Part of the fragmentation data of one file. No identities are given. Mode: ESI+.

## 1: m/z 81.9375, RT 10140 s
ProductMz     Abund
  40.9863        14
  54.9468        24
  55.9351       100
  67.0168        47
  78.0421        77
  81.9349        79

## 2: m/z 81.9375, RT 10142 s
ProductMz     Abund
  40.9879        29
  42.0347         6
  49.9864        52
  55.0656        22
  55.9353        17
  67.0428        91
  77.0374       100

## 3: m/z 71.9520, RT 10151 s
ProductMz     Abund
  42.0341        22
  43.0184        11
  44.0501        38
  53.0390        25
  55.0541        50
  55.9343        16
  55.9567         9
  56.0503        29
  57.0580       100
  71.9526        57

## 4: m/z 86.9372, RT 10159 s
ProductMz     Abund
  40.9686        14
  41.0375         6
  42.0425        24
  44.0505        27
  53.9382        47
  56.9413        39
  57.0554         6
  57.9315        16
  58.0665        20
  69.9332       100
  70.9422        97
  71.0634         8

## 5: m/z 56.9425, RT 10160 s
ProductMz     Abund
  42.0347         9
  56.9420       100

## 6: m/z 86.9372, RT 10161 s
ProductMz     Abund
  41.0378        11
  42.0345         5
  45.0346        47
  45.0588         4
  53.9389        12
  56.0503        25
  56.9424        19
  57.0520        41
  57.9338        16
  69.9340       100
  70.9417        67
  70.9643         7
  79.9259         5

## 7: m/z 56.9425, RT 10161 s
ProductMz     Abund
  55.9346       100
  56.0520         1
  56.9335         4
  56.9423        24
  56.9649        19

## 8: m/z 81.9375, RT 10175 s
ProductMz     Abund
  40.9871        75
  41.0392       100
  41.0620         5
  67.0318        31

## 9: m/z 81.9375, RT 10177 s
ProductMz     Abund
  40.9872        30
  53.0392        57
  53.9394        18
  67.0426       100
  67.0715         3
  78.0383        16
  79.9415        19

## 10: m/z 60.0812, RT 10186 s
ProductMz     Abund
  42.0341         9
  43.0181        27
  44.0500       100
  45.0582        40
  45.1226         3
  49.9866         4
  60.0809        25

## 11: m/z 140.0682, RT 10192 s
ProductMz     Abund
  51.9403        10
  54.9472       100
  55.0559         4
  55.9464         5
  57.9346        11
  67.9358        30
  81.0549        14
  83.9292        30
  95.9737        15
  96.0782        29
  98.9339         4
 121.9519         5
 140.0696        13

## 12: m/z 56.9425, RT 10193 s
ProductMz     Abund
  55.9345       100
  56.9421        37
  56.9653        30
  57.0128         1

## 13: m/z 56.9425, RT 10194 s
ProductMz     Abund
  42.0342         5
  50.6940        13
  56.9419       100

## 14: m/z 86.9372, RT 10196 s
ProductMz     Abund
  43.0171        15
  45.0327        22
  53.9390        29
  58.9542         4
  69.9340       100
  70.9424        50

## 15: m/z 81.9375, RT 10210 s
ProductMz     Abund
  40.9881       100
  41.0171         5
  53.0380        64
  55.9327        19
  77.0379        55

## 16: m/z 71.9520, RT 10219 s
ProductMz     Abund
  42.0344        89
  44.0498        26
  44.3476         4
  53.0386        25
  53.9393         9
  54.0351        22
  55.0541        50
  55.2185         6
  55.9343        49
  55.9570        26
  56.0506        21
  57.0581        94
  71.9523       100

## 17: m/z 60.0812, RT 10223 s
ProductMz     Abund
  43.0179        14
  44.0501       100
  45.0580        11
  60.0810        20

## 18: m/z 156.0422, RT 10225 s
ProductMz     Abund
  44.0502        22
  49.9449         8
  56.9420        35
  57.9357        16
  67.9345       100
  68.0240         4
  68.9327         5
  70.9412        22
  72.9361        35
  80.0479        44
  83.9290        16
  93.9480         8
 114.9470         4
 123.8924        25
 128.1083        29

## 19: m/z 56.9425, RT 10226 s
ProductMz     Abund
  42.0340         6
  55.0278         3
  56.9417       100

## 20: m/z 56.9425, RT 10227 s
ProductMz     Abund
  42.0332        11
  56.9425       100

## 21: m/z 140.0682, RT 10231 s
ProductMz     Abund
  43.0171         5
  51.9400         7
  54.9471       100
  57.9348        10
  67.9356         5
  81.0537         8
  83.9298        44
  95.9728         9
  96.0782        38
  98.9366         6
 106.0662         5
 108.9628         6
 122.9474         6
 140.0681         4

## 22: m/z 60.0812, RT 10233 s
ProductMz     Abund
  43.0180        19
  44.0498       100
  45.0580        36
  49.9873         5

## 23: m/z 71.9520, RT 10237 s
ProductMz     Abund
  42.0347        46
  43.0182        19
  44.0500        37
  53.0383         5
  55.0545        32
  55.9342        24
  55.9560         6
  56.0493        23
  57.0582       100
  71.9513        51

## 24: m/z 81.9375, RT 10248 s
ProductMz     Abund
  41.0382        94
  56.9649        54
  79.0559        29
  81.9358       100

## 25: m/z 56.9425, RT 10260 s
ProductMz     Abund
  55.9345       100
  56.0486         2
  56.9339         7
  56.9423        35
  56.9643        29
  56.9944         1

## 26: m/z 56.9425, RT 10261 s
ProductMz     Abund
  41.0257         3
  54.9372         2
  56.9422       100

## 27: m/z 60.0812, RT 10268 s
ProductMz     Abund
  42.0353        14
  43.0176        42
  43.0278        13
  44.0501       100
  45.0579        42
  49.9862         4
  60.0786         5

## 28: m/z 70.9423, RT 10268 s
ProductMz     Abund
  43.9524        13
  53.9392       100
  70.9412         8

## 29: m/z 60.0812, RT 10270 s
ProductMz     Abund
  43.0185        22
  44.0141         5
  44.0501       100
  45.0571        14

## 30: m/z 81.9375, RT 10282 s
ProductMz     Abund
  40.0194        47
  41.0381       100
  53.0384        35
  67.0396        30

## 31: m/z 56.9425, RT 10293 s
ProductMz     Abund
  55.9349       100
  55.9793         2
  56.0508         1
  56.9426        36
  56.9649        26

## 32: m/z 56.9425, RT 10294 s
ProductMz     Abund
  55.9348       100
  56.0484         1
  56.0820         1
  56.1938         1
  56.9420        29
  56.9653        20

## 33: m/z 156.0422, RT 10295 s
ProductMz     Abund
  52.9408        30
  63.9421        44
  66.9515        34
  68.9359        62
  68.9645        65
  70.9504         5
  72.9368       100
  72.9710         4
  82.9421        16
  83.0511        36
  83.9265        12
  84.0822        11
  85.9464        92
 112.0538        38
 114.9980        34
 115.0230        20
 123.8912        54

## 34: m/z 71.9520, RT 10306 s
ProductMz     Abund
  42.0351        23
  44.0500        62
  55.9346        49
  55.9561         7
  56.0492        61
  56.7621         7
  57.0576        79
  71.9521       100

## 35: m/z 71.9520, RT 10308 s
ProductMz     Abund
  42.0345        66
  43.9543        32
  43.9776         4
  44.0498        54
  55.0543        67
  55.9343        46
  56.0494        65
  57.0578        82
  71.9519       100

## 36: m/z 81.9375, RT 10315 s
ProductMz     Abund
  40.9872       100
  47.0093        81
  54.0343        82
  54.0415        62
  67.0418        61
  79.0552        52
  79.9424        99

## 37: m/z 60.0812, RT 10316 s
ProductMz     Abund
  42.0340         7
  43.0184        27
  44.0501       100
  45.0577        59
  60.0809        32

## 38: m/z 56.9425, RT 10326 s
ProductMz     Abund
  42.0331         1
  44.9260         2
  56.9421       100

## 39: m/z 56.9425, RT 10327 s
ProductMz     Abund
  42.0335         8
  56.9419       100

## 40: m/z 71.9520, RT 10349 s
ProductMz     Abund
  42.0333        61
  44.0493        15
  55.0540        39
  55.9334        13
  56.0492        51
  57.0583       100
  57.1084         5
  70.0650        14
  71.9515        81

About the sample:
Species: Homo sapiens
Acquired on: 6545 Q-TOF LC/MS
Dose: 15 uL injection
Data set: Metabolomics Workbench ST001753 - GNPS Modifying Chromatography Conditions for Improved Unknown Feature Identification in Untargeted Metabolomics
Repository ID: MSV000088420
